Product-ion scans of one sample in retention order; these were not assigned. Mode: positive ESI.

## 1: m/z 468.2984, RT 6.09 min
95.085   8%
97.098   6%
121.073   6%
124.081   5%
187.144   6%
193.074   5%
203.857   5%
207.098   5%
231.176   7%
235.162   5%
241.127   6%
272.165   6%
279.229   5%
292.196   5%
296.217   5%
329.177   5%
388.233   6%
389.092   6%
411.237   5%
426.242   6%
431.286   9%
468.299   100%

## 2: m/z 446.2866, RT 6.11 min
125.100   8%
132.087   6%
149.109   8%
184.073   7%
199.163   7%
216.131   8%
242.116   7%
259.218   7%
345.205   7%
360.703   8%
371.370   7%
380.155   7%
383.157   17%
393.209   8%
401.306   10%
427.319   8%
430.308   8%
443.308   7%
443.345   7%
443.751   8%
444.339   10%
446.283   100%

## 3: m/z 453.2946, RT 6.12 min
109.102   3%
127.131   3%
133.099   3%
158.799   3%
175.150   3%
177.161   3%
198.093   3%
211.138   3%
229.127   3%
241.093   3%
259.253   3%
263.138   3%
293.214   3%
313.202   3%
426.337   3%
433.229   3%
436.734   3%
437.328   3%
451.205   3%
451.293   5%
451.307   6%
453.294   100%

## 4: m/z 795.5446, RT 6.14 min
107.084   1%
117.070   2%
171.103   1%
173.092   2%
184.071   2%
293.206   2%
320.230   1%
357.244   1%
369.192   2%
417.295   1%
423.231   1%
428.342   1%
433.295   1%
495.355   1%
505.305   1%
605.311   1%
612.361   1%
761.487   1%
793.427   1%
793.489   2%
793.537   1%
795.543   100%

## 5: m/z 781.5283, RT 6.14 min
107.089   1%
125.096   1%
184.074   1%
193.086   1%
375.248   2%
408.256   1%
415.254   2%
429.075   1%
435.334   2%
440.314   2%
505.320   1%
537.320   2%
541.342   2%
592.330   2%
599.299   1%
650.348   1%
652.340   1%
778.453   1%
778.522   2%
779.443   3%
779.470   3%
781.527   100%

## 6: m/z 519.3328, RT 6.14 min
109.033   2%
135.118   2%
153.088   2%
171.113   3%
184.074   2%
188.108   2%
223.104   2%
227.128   2%
245.139   3%
275.176   2%
277.173   2%
278.184   2%
337.106   2%
375.219   2%
453.288   2%
481.348   5%
498.350   2%
516.358   3%
517.229   2%
517.380   18%
517.810   2%
519.333   100%

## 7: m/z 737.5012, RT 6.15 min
125.100   1%
133.104   1%
171.061   1%
181.113   1%
194.165   1%
243.122   1%
267.122   1%
321.198   1%
363.206   1%
375.248   1%
396.207   1%
437.245   1%
495.344   1%
563.375   1%
703.943   1%
718.438   1%
719.430   1%
734.422   1%
734.515   1%
735.447   3%
735.506   1%
737.502   100%

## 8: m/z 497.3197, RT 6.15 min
111.082   1%
126.002   1%
133.089   1%
155.103   2%
162.133   1%
165.124   1%
183.937   1%
184.074   1%
198.076   1%
217.141   1%
243.165   1%
247.135   1%
261.111   2%
315.229   1%
325.227   1%
356.226   1%
431.305   1%
461.361   1%
479.360   1%
494.337   1%
495.341   4%
497.318   100%

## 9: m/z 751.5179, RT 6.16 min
145.028   1%
155.064   1%
183.134   1%
184.071   1%
193.159   1%
221.136   1%
227.134   1%
283.154   1%
317.166   1%
356.204   1%
412.217   1%
459.247   1%
509.325   2%
551.283   1%
585.867   1%
595.336   1%
634.383   1%
663.389   1%
748.452   2%
748.569   1%
749.442   5%
751.519   100%

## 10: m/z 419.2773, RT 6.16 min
97.063   6%
157.101   7%
186.136   6%
190.169   7%
208.161   6%
212.069   6%
219.131   10%
222.135   6%
274.153   6%
275.224   6%
293.130   11%
294.136   10%
301.142   12%
313.198   6%
319.227   6%
321.141   9%
334.168   6%
335.177   7%
340.293   6%
350.183   7%
398.788   7%
419.277   100%

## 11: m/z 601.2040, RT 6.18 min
105.035   4%
233.079   37%
234.083   4%
249.146   3%
310.103   2%
319.186   3%
357.120   3%
381.093   22%
382.097   8%
383.102   3%
409.128   3%
423.119   3%
464.323   3%
479.165   19%
479.223   3%
480.167   9%
543.363   3%
598.329   3%
598.389   4%
599.341   6%
599.435   4%
601.203   100%

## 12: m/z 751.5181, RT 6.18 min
99.014   1%
125.095   1%
147.114   1%
155.108   1%
181.084   1%
184.075   1%
265.139   1%
277.213   1%
351.202   1%
375.250   1%
437.204   1%
451.322   1%
565.372   1%
581.385   1%
591.350   1%
631.446   1%
705.444   1%
731.425   1%
747.457   1%
749.448   3%
749.500   2%
751.517   100%

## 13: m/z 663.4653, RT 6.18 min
98.062   1%
121.101   1%
145.098   1%
159.118   1%
184.072   3%
191.057   1%
287.142   1%
301.134   1%
319.224   1%
331.178   1%
365.140   1%
367.286   1%
464.375   1%
475.318   1%
479.307   1%
505.297   1%
545.329   1%
551.306   1%
551.339   1%
661.402   2%
661.456   1%
663.465   100%

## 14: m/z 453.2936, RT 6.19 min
119.084   1%
123.077   1%
144.079   1%
161.133   1%
163.092   1%
173.077   1%
177.119   2%
193.010   1%
215.179   1%
219.217   1%
221.155   1%
235.140   2%
243.216   1%
260.134   1%
275.112   1%
319.266   2%
355.333   1%
438.353   1%
450.792   2%
451.302   5%
451.347   2%
453.294   100%

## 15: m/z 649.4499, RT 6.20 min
109.100   1%
123.117   1%
127.039   1%
159.119   1%
161.094   1%
161.137   1%
167.108   1%
168.094   1%
187.146   1%
203.179   1%
215.094   1%
263.171   1%
307.152   1%
319.223   1%
335.182   1%
337.208   1%
349.221   1%
451.307   1%
629.433   1%
646.437   1%
647.410   2%
649.449   100%

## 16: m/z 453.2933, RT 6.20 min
93.077   1%
97.069   1%
133.085   3%
134.110   2%
151.078   1%
177.845   1%
209.161   1%
226.097   1%
232.129   2%
243.082   1%
296.227   1%
354.326   2%
419.226   1%
425.704   2%
437.365   1%
445.318   1%
449.349   1%
450.298   1%
450.798   2%
451.311   4%
451.757   2%
453.293   100%

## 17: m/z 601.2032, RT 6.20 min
105.034   8%
107.087   6%
139.078   6%
159.079   8%
197.821   6%
201.197   5%
233.078   33%
234.081   9%
249.115   7%
261.101   8%
261.187   6%
309.210   6%
319.222   8%
381.094   43%
382.092   10%
433.311   5%
479.164   24%
480.178   7%
501.287   6%
560.617   5%
599.385   10%
601.206   100%

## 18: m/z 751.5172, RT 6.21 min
101.060   1%
125.106   1%
184.072   2%
185.083   1%
210.090   1%
249.206   1%
269.157   2%
279.146   1%
391.241   1%
421.227   1%
437.246   1%
463.257   1%
561.343   2%
606.378   1%
653.402   1%
677.434   1%
732.503   1%
747.442   2%
748.420   2%
748.459   1%
749.461   4%
751.518   100%

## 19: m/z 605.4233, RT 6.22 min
111.044   1%
126.062   1%
133.099   1%
179.887   1%
189.165   1%
195.071   1%
200.107   1%
205.154   1%
237.170   1%
320.233   1%
331.180   1%
339.231   1%
356.433   1%
437.240   1%
589.326   1%
592.368   1%
599.870   1%
602.208   1%
603.211   1%
603.336   1%
603.389   1%
605.424   100%

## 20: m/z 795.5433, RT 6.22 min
137.059   1%
159.119   1%
160.094   1%
184.073   1%
189.088   1%
229.159   1%
247.126   1%
275.207   1%
295.155   1%
445.234   1%
495.329   1%
523.362   1%
532.367   1%
639.388   1%
777.474   1%
793.518   1%
795.543   100%

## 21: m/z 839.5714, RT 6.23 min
107.047   1%
163.149   1%
288.108   1%
307.831   1%
337.199   1%
349.233   1%
361.239   1%
417.248   1%
455.246   1%
470.303   1%
481.300   1%
531.367   1%
541.300   1%
649.341   1%
676.741   1%
679.433   1%
835.511   2%
835.982   1%
837.505   2%
837.546   1%
837.559   2%
839.569   100%

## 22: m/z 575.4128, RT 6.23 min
111.084   1%
153.058   1%
176.987   1%
207.064   1%
229.136   1%
249.110   1%
252.146   1%
285.145   1%
319.217   1%
337.234   1%
361.126   1%
367.273   1%
375.209   1%
392.204   1%
527.358   1%
542.362   1%
548.681   1%
559.356   1%
573.326   1%
573.406   3%
573.466   1%
575.414   100%

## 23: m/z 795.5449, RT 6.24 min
163.075   1%
172.983   1%
173.096   1%
173.133   1%
184.065   1%
191.103   1%
207.107   1%
227.043   1%
227.125   1%
229.130   1%
251.142   1%
333.847   1%
357.233   1%
418.295   1%
425.274   1%
427.224   1%
469.276   1%
493.319   1%
635.416   1%
793.451   1%
793.571   1%
795.544   100%

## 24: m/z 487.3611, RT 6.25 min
95.090   2%
105.069   6%
107.085   3%
109.073   3%
126.064   2%
146.103   3%
146.951   3%
147.076   3%
147.114   3%
159.116   2%
179.139   3%
188.064   2%
206.115   2%
209.161   3%
251.112   2%
265.219   3%
333.199   3%
397.281   3%
478.458   2%
485.289   5%
485.340   7%
487.360   100%

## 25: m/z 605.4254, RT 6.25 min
107.084   5%
123.079   4%
149.102   4%
200.161   5%
203.077   4%
209.120   4%
248.146   5%
249.115   4%
253.111   4%
268.140   4%
269.172   7%
284.203   4%
289.175   5%
293.220   4%
296.173   4%
311.107   5%
343.220   4%
379.247   5%
444.761   5%
567.325   6%
603.390   11%
605.424   100%

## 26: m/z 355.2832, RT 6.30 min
105.071   11%
116.987   7%
137.092   6%
139.029   9%
155.106   11%
161.130   9%
163.117   8%
179.051   7%
198.132   8%
199.116   8%
201.133   9%
201.161   6%
207.098   9%
207.173   7%
214.151   7%
240.890   9%
252.002   6%
256.177   8%
295.072   10%
306.099   7%
353.260   9%
355.281   100%

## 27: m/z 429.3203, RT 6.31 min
98.980   1%
105.072   1%
119.091   1%
120.095   1%
132.087   1%
142.060   1%
144.084   1%
149.135   1%
174.165   1%
186.094   1%
202.138   1%
202.197   1%
213.162   1%
218.094   1%
227.073   1%
234.992   1%
252.191   1%
263.183   1%
299.212   1%
326.297   1%
365.256   1%
429.319   100%

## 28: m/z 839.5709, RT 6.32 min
109.101   3%
121.103   2%
131.086   2%
213.113   2%
227.126   4%
227.205   2%
255.069   2%
263.183   2%
341.292   2%
355.278   2%
385.181   2%
391.732   2%
419.292   2%
421.253   2%
465.304   2%
502.982   2%
836.546   4%
837.467   2%
837.523   2%
837.556   3%
838.054   2%
839.569   100%

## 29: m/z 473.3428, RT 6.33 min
64.067   9%
69.897   9%
88.989   9%
99.057   8%
100.047   9%
119.081   10%
130.081   8%
135.113   9%
145.108   9%
151.074   13%
159.119   9%
163.109   15%
179.067   11%
220.831   9%
227.181   8%
229.124   8%
260.121   9%
272.178   10%
277.167   9%
301.262   9%
400.716   10%
473.344   100%

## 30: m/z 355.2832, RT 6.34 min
93.075   4%
103.961   3%
109.843   4%
115.003   4%
119.084   3%
132.082   4%
137.099   4%
155.107   4%
173.122   3%
181.052   3%
184.037   3%
185.033   4%
225.148   3%
235.126   4%
239.798   4%
245.127   3%
312.299   3%
315.190   4%
328.229   3%
342.970   3%
352.099   3%
355.282   100%

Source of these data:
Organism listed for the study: Homo sapiens
MS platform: maXis
Study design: Swab samples were collected from a laptop surface and analysed by LC-MS/MS to profile surface chemistry.
Preparation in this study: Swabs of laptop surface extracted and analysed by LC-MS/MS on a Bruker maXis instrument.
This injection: material: laptop surface swab; setting: laptop surface
Dataset: laptop v3
